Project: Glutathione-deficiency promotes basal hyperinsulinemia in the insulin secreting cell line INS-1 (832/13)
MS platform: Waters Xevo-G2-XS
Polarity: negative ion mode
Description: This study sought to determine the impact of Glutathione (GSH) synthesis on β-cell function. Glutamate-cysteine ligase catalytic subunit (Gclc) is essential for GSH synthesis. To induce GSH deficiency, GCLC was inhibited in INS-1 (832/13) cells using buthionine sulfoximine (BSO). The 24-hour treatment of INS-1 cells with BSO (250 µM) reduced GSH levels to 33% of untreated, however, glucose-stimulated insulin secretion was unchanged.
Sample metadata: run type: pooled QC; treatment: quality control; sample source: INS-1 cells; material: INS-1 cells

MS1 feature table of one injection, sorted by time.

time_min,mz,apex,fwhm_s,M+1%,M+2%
5.73,433.056,8.2e3,3,13,12
5.74,546.139,1.4e4,4,21,12
5.74,187.999,8.6e3,4,-,-
5.74,291.119,5.8e3,3,-,-
5.74,286.369,6.5e4,3,6,-
5.74,368.063,5.8e4,3,10,5
5.74,308.041,3.4e4,3,9,6
5.74,904.157,2.1e4,3,27,20
5.74,573.125,1.8e4,2,-,-
5.74,354.047,1.2e4,3,-,-
5.74,595.356,1.1e4,2,-,-
5.74,617.090,5.5e3,3,21,-
5.74,218.009,5.4e3,3,-,-
5.74,344.018,5.2e3,3,-,-
5.75,475.066,3.9e4,2,14,8
5.75,166.251,1.9e4,2,-,-
5.75,136.006,1.3e4,3,-,-
5.75,355.025,8.8e3,2,-,-
5.75,196.027,6.2e3,4,-,-
5.76,79.956,1.6e4,3,-,-
5.77,341.108,5.1e4,3,13,-
5.77,579.207,1.3e4,4,25,12
5.77,460.166,8.8e3,3,23,-
5.77,401.128,7.1e3,4,18,-
5.77,466.122,5.3e3,4,-,-
5.77,404.103,2.0e4,3,16,-
5.77,377.083,1.7e4,4,15,34
5.78,535.179,2.8e4,2,20,-
5.78,502.112,1.4e4,2,17,-
5.78,506.153,1.3e4,2,24,-
5.78,253.087,2.1e4,3,-,-
5.78,270.221,7.0e3,4,-,-
5.79,209.059,9.8e3,3,19,-
5.79,173.081,5.9e3,2,-,-
5.79,290.088,3.7e4,4,12,-
5.79,164.038,8.9e3,3,-,-
5.79,278.042,8.9e3,3,-,-
5.79,102.055,8.3e3,3,-,-
5.79,165.019,7.4e3,2,-,-
5.80,172.956,1.9e4,3,-,-
5.80,154.946,1.1e4,3,-,-
5.80,196.993,6.6e3,3,-,-
5.80,232.925,5.6e3,3,-,-
5.80,355.115,8.3e3,2,19,-
5.80,322.067,7.4e3,3,-,-
5.81,487.177,2.1e4,2,18,-
5.81,361.116,1.7e4,2,15,-
5.81,332.090,1.4e4,2,-,-
5.81,528.204,8.5e3,2,32,-
5.82,454.112,1.0e4,3,-,-
5.82,167.042,1.5e4,8,-,-
5.83,230.040,6.7e4,2,-,-
5.83,292.059,8.0e3,3,13,-
5.83,405.141,3.3e4,9,17,8
5.83,395.115,9.5e3,4,-,-
5.83,359.122,7.0e3,4,27,-
5.83,296.086,5.3e3,8,-,-
5.84,227.066,3.9e4,3,9,-
5.84,329.088,9.9e3,4,-,-
5.84,481.163,5.5e4,4,15,4
5.84,227.062,3.9e4,4,8,-
5.84,145.859,2.0e4,3,-,-
5.84,649.215,1.3e4,4,22,6
5.84,817.268,1.2e4,3,28,10
5.84,118.040,9.8e3,6,-,-
5.84,221.092,8.3e3,3,-,-
5.84,985.321,6.2e3,3,40,16
5.85,109.040,8.9e4,3,5,-
5.85,288.087,1.9e4,3,15,-
5.85,101.071,8.1e3,4,-,-
5.85,239.087,6.3e3,7,16,-
5.85,313.436,5.5e4,6,-,-
5.86,162.029,8.5e3,15,-,-
5.87,1199.066,9.1e3,3,138,-
5.88,217.064,1.7e4,2,-,-
5.88,291.101,5.2e3,3,-,-
5.89,104.034,4.8e4,4,3,-
5.89,186.038,5.4e3,5,-,-
5.90,272.086,6.1e4,5,9,-
5.90,231.060,1.1e4,3,-,-
5.92,299.096,8.1e4,3,9,-
5.92,303.110,1.5e4,3,13,-
5.92,131.045,9.3e3,4,-,-
5.94,322.112,8.2e4,3,11,2
5.94,450.114,7.5e3,5,-,-
5.94,172.957,5.6e3,7,-,-
5.95,358.123,6.1e4,3,15,3
5.96,448.154,4.4e4,3,28,-
5.96,286.103,1.0e4,2,-,-
5.96,101.023,1.6e4,3,6,-
5.96,239.040,5.2e3,4,-,-
5.97,348.110,5.3e3,3,29,-
5.98,308.099,5.3e4,3,13,4
5.98,335.107,5.5e3,2,21,-
5.98,190.071,6.1e4,5,6,1
5.98,118.049,3.9e4,6,-,-
5.98,334.113,3.1e4,3,-,-
5.98,281.106,2.2e4,4,-,-
5.98,228.063,1.3e4,3,-,-
5.98,365.081,9.7e3,3,-,-
5.98,232.082,8.4e3,5,-,-
5.99,445.601,2.6e4,3,37,-
5.99,403.132,1.7e4,3,18,-
5.99,379.122,1.6e4,3,18,-
5.99,469.154,1.4e4,2,21,-
5.99,166.061,1.3e4,3,-,-
5.99,248.063,1.2e4,3,-,-
5.99,275.049,1.0e4,4,-,-
5.99,355.113,1.0e4,2,-,-
5.99,251.039,1.0e4,2,-,-
5.99,107.047,9.5e3,3,10,-
5.99,343.115,7.8e3,3,-,-
5.99,262.091,6.3e3,6,15,-
5.99,188.043,6.3e3,3,-,-
5.99,892.216,5.4e3,3,38,17
5.99,288.087,6.8e3,3,-,-
5.99,547.784,6.4e3,3,73,-
6.00,282.065,2.1e4,6,12,-
6.00,433.194,1.3e4,3,21,-
6.00,367.120,8.3e3,4,17,-
6.00,450.111,6.4e3,1,-,-
6.01,377.059,1.8e4,4,17,-
6.01,161.044,8.6e3,3,-,-
6.01,331.112,7.9e3,5,-,-
6.01,322.112,4.5e4,2,-,-
6.02,423.166,9.0e4,3,14,3
6.02,299.098,2.0e4,3,13,-
6.02,286.103,1.4e4,2,-,-
6.02,305.099,1.0e4,13,-,-
6.02,539.168,8.4e3,3,-,-
6.02,937.375,7.2e3,3,34,11
6.02,411.164,5.3e3,3,22,-
6.03,361.136,6.9e4,3,11,-
6.03,402.164,6.6e4,3,12,3
6.03,242.362,5.7e4,3,-,-
6.03,231.060,2.9e4,3,-,-
6.03,383.114,1.9e4,3,20,9
6.03,707.194,1.2e4,3,21,8
6.03,245.076,9.2e3,3,-,-
6.03,410.098,7.7e3,3,-,-
6.03,964.300,7.1e3,3,35,-
6.03,499.180,6.3e3,2,24,-
6.03,197.021,4.9e4,3,6,2
6.03,152.994,3.9e4,3,-,-
6.03,442.125,3.6e4,2,13,-
6.03,226.048,3.3e4,3,-,-
6.03,316.439,2.5e4,2,-,-
6.03,168.042,1.4e4,3,6,-
6.03,185.020,1.1e4,3,-,-
6.03,243.237,9.0e3,2,-,-
6.03,956.328,8.0e3,2,33,10
6.03,494.192,6.9e3,5,22,-
6.03,499.185,6.9e3,3,21,-
6.03,253.009,6.1e3,5,-,-
6.04,171.006,9.5e4,3,3,-
6.04,78.957,5.5e4,3,-,-
6.04,830.323,1.2e4,2,-,-
6.04,398.119,8.2e3,3,19,-
6.04,537.205,2.0e4,4,18,-
6.04,218.067,7.2e3,4,-,-
6.04,417.167,6.4e3,3,-,-
6.05,236.076,3.7e4,4,-,-
6.05,287.087,1.8e4,4,14,-
6.05,280.406,1.3e4,2,-,-
6.05,116.034,1.0e4,4,6,-
6.05,195.050,5.7e4,4,6,-
6.05,328.111,3.0e4,4,11,-
6.05,463.153,1.7e4,4,17,-
6.06,343.111,4.2e4,2,-,-
6.06,407.126,3.7e4,4,-,-
6.06,373.121,1.2e4,4,-,-
6.06,362.107,8.0e3,4,36,28
6.06,301.100,6.7e3,3,-,-
6.08,583.197,1.4e4,5,25,-
6.08,457.153,8.5e3,5,21,-
6.08,493.162,6.1e3,6,-,-
6.09,399.142,1.5e4,3,22,11
6.09,337.112,6.6e3,4,-,-
6.09,396.116,1.7e4,3,22,-
6.10,396.112,2.0e4,3,18,-
6.10,1180.970,7.5e3,3,117,-
6.10,255.232,5.9e3,37,21,-
6.10,446.192,5.5e3,7,32,-
6.10,489.193,2.4e4,3,20,8
6.10,408.161,7.9e3,2,20,-
6.10,498.194,6.6e3,3,29,14
6.11,526.153,1.8e4,3,17,6
6.11,365.080,1.0e4,7,-,-
6.11,419.182,5.1e4,3,14,-
6.11,379.101,1.3e4,3,15,37
6.11,418.187,1.0e4,3,-,-
6.11,581.223,9.0e3,3,24,-
6.12,406.119,1.6e4,3,-,-
6.12,608.791,7.8e3,3,64,-
6.13,196.993,6.9e3,5,-,-
6.13,172.956,1.8e4,5,12,-
6.13,154.946,1.1e4,6,-,-
6.14,131.081,5.9e3,3,-,-
6.14,307.114,5.7e3,5,-,-
6.14,230.037,5.5e3,7,-,-
